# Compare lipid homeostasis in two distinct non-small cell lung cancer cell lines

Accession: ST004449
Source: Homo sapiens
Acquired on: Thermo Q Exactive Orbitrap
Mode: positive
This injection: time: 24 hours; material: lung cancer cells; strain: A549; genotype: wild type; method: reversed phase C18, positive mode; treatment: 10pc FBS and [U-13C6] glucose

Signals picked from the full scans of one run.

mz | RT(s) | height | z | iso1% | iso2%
310.3098 | 547 | 1.6e6 | 1 | 21 | -
332.2917 | 547 | 8.4e5 | 1 | 19 | -
403.2787 | 547 | 3.7e5 | 1 | 29 | 23
423.3075 | 547 | 3.7e5 | 1 | 30 | -
681.5928 | 547 | 2.4e5 | 1 | 45 | -
383.3149 | 548 | 4.7e5 | 1 | 24 | -
772.6142 | 552 | 2.6e6 | 1 | 42 | 10
704.5308 | 552 | 2.8e5 | 1 | 50 | -
383.3302 | 553 | 6.3e5 | 1 | 28 | -
365.3195 | 553 | 3.4e5 | 1 | 29 | -
398.3807 | 553 | 3.3e5 | - | - | -
395.3706 | 553 | 3.3e5 | - | - | -
399.3841 | 553 | 3.3e5 | - | - | -
396.3739 | 553 | 3.3e5 | - | - | -
380.3701 | 553 | 2.7e5 | - | - | -
394.3672 | 553 | 2.6e5 | - | - | -
400.3876 | 553 | 2.5e5 | - | - | -
379.3668 | 553 | 2.4e5 | - | - | -
397.3773 | 553 | 3.5e5 | - | - | -
728.5877 | 557 | 3.0e6 | 1 | 43 | 11
702.2131 | 557 | 1.3e6 | 1 | 64 | 48
578.1377 | 557 | 5.5e5 | 1 | 19 | -
207.0322 | 558 | 5.4e5 | - | - | -
644.1666 | 558 | 2.9e5 | - | - | -
445.2770 | 559 | 4.3e5 | - | - | -
435.3440 | 559 | 3.2e5 | 1 | 28 | -
536.4066 | 559 | 2.8e5 | 1 | 34 | -
357.2733 | 559 | 2.6e5 | - | - | -
823.6570 | 560 | 1.9e6 | 1 | 55 | 20
439.2967 | 560 | 4.7e5 | 1 | 29 | -
1230.7215 | 560 | 4.0e5 | 1 | 60 | 24
844.5170 | 560 | 3.6e5 | 1 | 44 | 41
744.5590 | 560 | 2.4e5 | 1 | 35 | -
1252.7029 | 561 | 4.1e5 | 1 | 72 | 27
324.3256 | 561 | 3.0e5 | 1 | 24 | -
730.5458 | 561 | 2.5e5 | 1 | 45 | -
379.2815 | 562 | 4.4e5 | 1 | 20 | -
213.1847 | 562 | 2.8e5 | - | - | -
684.5617 | 563 | 3.2e6 | 1 | 41 | 10
538.4228 | 563 | 4.3e5 | 1 | 31 | -
494.3601 | 565 | 1.3e6 | 1 | 29 | -
360.3235 | 565 | 7.2e5 | 1 | 22 | -
336.3257 | 565 | 6.0e5 | 1 | 21 | -
358.3078 | 565 | 6.0e5 | - | - | -
516.3420 | 565 | 3.4e5 | 1 | 30 | -
640.5353 | 569 | 3.1e6 | 1 | 39 | 8
441.3335 | 570 | 1.0e6 | 1 | 30 | -
709.6809 | 570 | 9.7e5 | 1 | 47 | 11
383.3302 | 570 | 5.5e5 | 1 | 22 | -
729.6496 | 571 | 3.3e6 | 1 | 52 | 15
751.6316 | 571 | 7.4e5 | 1 | 49 | -
788.6982 | 571 | 3.6e5 | 1 | 65 | 17
429.2394 | 571 | 1.4e6 | 1 | 23 | 5
803.5423 | 571 | 1.2e6 | 1 | 51 | 16
495.2687 | 571 | 8.1e5 | 1 | 27 | -
261.1482 | 571 | 2.9e5 | 1 | 20 | -
814.5226 | 571 | 2.4e5 | 1 | 68 | -
436.3407 | 571 | 2.4e5 | - | - | -
254.2838 | 572 | 4.5e5 | - | - | -
423.2952 | 572 | 3.0e5 | - | - | -
596.5088 | 575 | 3.3e6 | 1 | 34 | 8
783.5732 | 575 | 7.2e5 | 1 | 46 | 19
241.1794 | 576 | 2.0e6 | 1 | 15 | -
763.6049 | 576 | 1.6e6 | 1 | 44 | 11
409.2703 | 576 | 1.5e6 | 1 | 26 | 7
699.6026 | 576 | 1.2e6 | 1 | 48 | -
388.3416 | 576 | 7.7e5 | 1 | 25 | -
475.2999 | 576 | 6.2e5 | 1 | 30 | -
416.3726 | 577 | 3.1e5 | 1 | 36 | -
385.3463 | 577 | 2.6e5 | 1 | 26 | -
427.3542 | 580 | 6.7e5 | 1 | 31 | -
387.3618 | 580 | 3.7e5 | 1 | 27 | -
552.4832 | 582 | 2.6e6 | 1 | 32 | 6
401.3409 | 582 | 1.4e6 | 1 | 29 | -
423.3228 | 582 | 9.1e5 | 1 | 32 | -
399.3254 | 582 | 6.6e5 | 1 | 26 | -
766.5436 | 585 | 3.2e6 | 1 | 42 | 12
788.5249 | 585 | 7.3e5 | 1 | 50 | -
1027.6530 | 585 | 5.5e5 | 1 | 52 | 20
367.3177 | 586 | 4.0e5 | 1 | 22 | -
669.8981 | 587 | 3.6e5 | 2 | 54 | -
381.0789 | 587 | 2.4e5 | - | - | -
700.8848 | 588 | 7.4e5 | 2 | 69 | -
1378.7837 | 588 | 5.7e5 | 1 | 75 | 38
680.8885 | 588 | 4.7e5 | 2 | 72 | -
678.9031 | 588 | 4.6e5 | 2 | 82 | -
711.8758 | 588 | 4.5e5 | 2 | 85 | -
689.8934 | 588 | 3.3e5 | 2 | 68 | -
508.4568 | 589 | 1.7e6 | 1 | 28 | -
884.5437 | 589 | 1.0e6 | 1 | 56 | 23
867.5172 | 589 | 1.0e6 | 1 | 55 | 19
895.5191 | 589 | 9.8e5 | 1 | 53 | 20
911.4809 | 589 | 8.6e5 | 1 | 58 | 25
595.2806 | 589 | 8.0e5 | 1 | 24 | -
1356.8004 | 589 | 6.1e5 | 1 | 77 | 31
890.5637 | 589 | 5.4e5 | 1 | 54 | -
491.4302 | 589 | 3.6e5 | - | - | -
870.5273 | 589 | 3.1e5 | 1 | 57 | 38
849.5056 | 589 | 2.8e5 | 1 | 59 | -
388.2831 | 590 | 2.5e6 | 1 | 24 | 5
889.4991 | 590 | 1.8e6 | 1 | 52 | 20
873.5373 | 590 | 6.2e5 | 1 | 43 | 13
917.5011 | 590 | 5.5e5 | 1 | 44 | 16
892.5090 | 590 | 5.1e5 | 1 | 53 | 37
600.2360 | 590 | 3.3e5 | 1 | 29 | -
571.3963 | 590 | 3.0e5 | 1 | 41 | -
369.3509 | 590 | 2.8e5 | - | - | -
914.4906 | 590 | 2.7e5 | 1 | 55 | 33
887.5541 | 590 | 2.7e5 | 1 | 51 | -
274.0918 | 591 | 3.4e5 | - | - | -
736.5122 | 591 | 1.6e6 | 1 | 40 | 17
739.5223 | 591 | 1.6e6 | 1 | 45 | 16
312.3256 | 591 | 1.6e6 | 1 | 22 | -
747.5494 | 591 | 7.0e5 | 1 | 73 | 110
746.5428 | 591 | 5.0e5 | - | - | -
751.5626 | 591 | 5.0e5 | 1 | 33 | -
758.4940 | 591 | 4.4e5 | 1 | 54 | -
761.5043 | 591 | 4.3e5 | 1 | 52 | 22
334.3076 | 591 | 3.4e5 | - | - | -
743.5349 | 591 | 2.9e5 | - | - | -
1156.7391 | 592 | 5.3e5 | 1 | 62 | 21
1178.7223 | 592 | 4.8e5 | 1 | 59 | 24
865.6441 | 592 | 4.1e5 | 1 | 48 | -
745.5392 | 592 | 3.9e5 | - | - | -
580.8585 | 592 | 3.8e5 | 2 | 62 | -
437.4348 | 593 | 4.8e5 | 1 | 36 | -
449.3597 | 594 | 7.4e5 | 1 | 27 | -
545.2807 | 594 | 3.0e5 | 1 | 46 | -
427.3777 | 594 | 2.6e5 | - | - | -
523.2992 | 595 | 5.7e5 | 1 | 42 | -
447.4037 | 596 | 8.5e5 | 1 | 26 | -
464.4304 | 596 | 5.5e5 | 1 | 34 | -
776.2320 | 597 | 1.2e6 | 1 | 72 | 57
647.5116 | 597 | 4.1e5 | 1 | 35 | -
697.4579 | 597 | 2.7e5 | 1 | 38 | -
473.2896 | 598 | 2.3e6 | 1 | 34 | 6
495.2713 | 598 | 2.0e6 | 1 | 33 | 9
455.2787 | 598 | 1.3e6 | 1 | 35 | -
268.9980 | 598 | 7.8e5 | - | - | -
501.3205 | 598 | 4.6e5 | 1 | 36 | -
478.3673 | 598 | 4.4e5 | 1 | 48 | -
490.3156 | 598 | 4.3e5 | 1 | 36 | -
483.3088 | 598 | 4.0e5 | 1 | 47 | -
409.3278 | 598 | 3.2e5 | 1 | 32 | -
441.2632 | 598 | 3.2e5 | 1 | 34 | -
459.2736 | 598 | 3.1e5 | 1 | 31 | -
226.9876 | 598 | 2.7e5 | - | - | -
429.3715 | 598 | 2.5e5 | - | - | -
303.3040 | 599 | 1.1e6 | 1 | 18 | -
376.2968 | 599 | 8.2e5 | 1 | 27 | -
442.3261 | 599 | 5.1e5 | 1 | 28 | -
282.2784 | 599 | 3.2e5 | - | - | -
679.9104 | 599 | 2.9e5 | - | - | -
402.3720 | 600 | 6.9e5 | - | - | -
1358.8151 | 600 | 2.9e5 | 1 | 94 | -
367.3350 | 601 | 2.5e6 | 1 | 38 | -
420.3826 | 601 | 3.1e5 | 1 | 34 | -
762.5272 | 602 | 1.7e6 | 1 | 38 | 16
765.5371 | 602 | 1.6e6 | 1 | 51 | -
621.3094 | 602 | 1.1e6 | 1 | 36 | -
384.3253 | 602 | 5.1e5 | 1 | 28 | -
784.5092 | 602 | 4.1e5 | 1 | 39 | -
787.5191 | 603 | 3.8e5 | - | - | -
643.2913 | 603 | 2.6e5 | - | - | -
403.3770 | 604 | 4.9e5 | 1 | 32 | -
313.2731 | 604 | 3.0e5 | - | - | -
420.4039 | 604 | 2.9e5 | - | - | -
411.3462 | 604 | 2.5e5 | - | - | -
606.1686 | 605 | 2.8e6 | 1 | 25 | 11
672.1980 | 605 | 1.6e6 | 1 | 23 | 6
368.4243 | 605 | 6.5e5 | 1 | 26 | -
568.2133 | 605 | 5.3e5 | - | - | -
1128.3160 | 605 | 3.5e5 | 1 | 87 | 92
397.3103 | 606 | 7.4e5 | 1 | 25 | -
357.3177 | 606 | 5.6e5 | 1 | 26 | -
433.2979 | 607 | 6.0e5 | 1 | 34 | -
897.5341 | 607 | 3.6e5 | 1 | 46 | 28
886.5582 | 607 | 3.4e5 | 1 | 62 | -
913.4966 | 607 | 3.0e5 | 1 | 45 | 27
673.5274 | 608 | 1.0e6 | 1 | 42 | 9
387.2891 | 608 | 7.1e5 | - | - | -
891.5143 | 608 | 6.0e5 | 1 | 63 | 34
390.2990 | 608 | 4.4e5 | 1 | 30 | -
695.5091 | 608 | 3.6e5 | 1 | 48 | -
869.5320 | 608 | 3.4e5 | 1 | 61 | -
724.5357 | 610 | 7.8e5 | 1 | 54 | 14
463.3755 | 610 | 4.5e5 | 1 | 27 | -
879.6591 | 610 | 2.6e5 | - | - | -
746.5165 | 611 | 1.1e6 | 1 | 46 | 11
388.2828 | 611 | 8.7e5 | 1 | 21 | -
849.5347 | 611 | 5.7e5 | 1 | 44 | 17
865.4965 | 611 | 4.5e5 | 1 | 57 | -
385.2731 | 612 | 1.6e6 | 1 | 25 | -
339.2890 | 612 | 1.6e6 | 1 | 22 | 9
843.5146 | 612 | 1.0e6 | 1 | 56 | 26
421.3291 | 612 | 9.4e5 | 1 | 24 | -
342.2990 | 612 | 8.5e5 | 1 | 24 | 14
821.5330 | 612 | 5.3e5 | 1 | 50 | 14
609.2763 | 612 | 4.5e5 | 1 | 26 | -
838.5597 | 612 | 3.9e5 | 1 | 60 | -
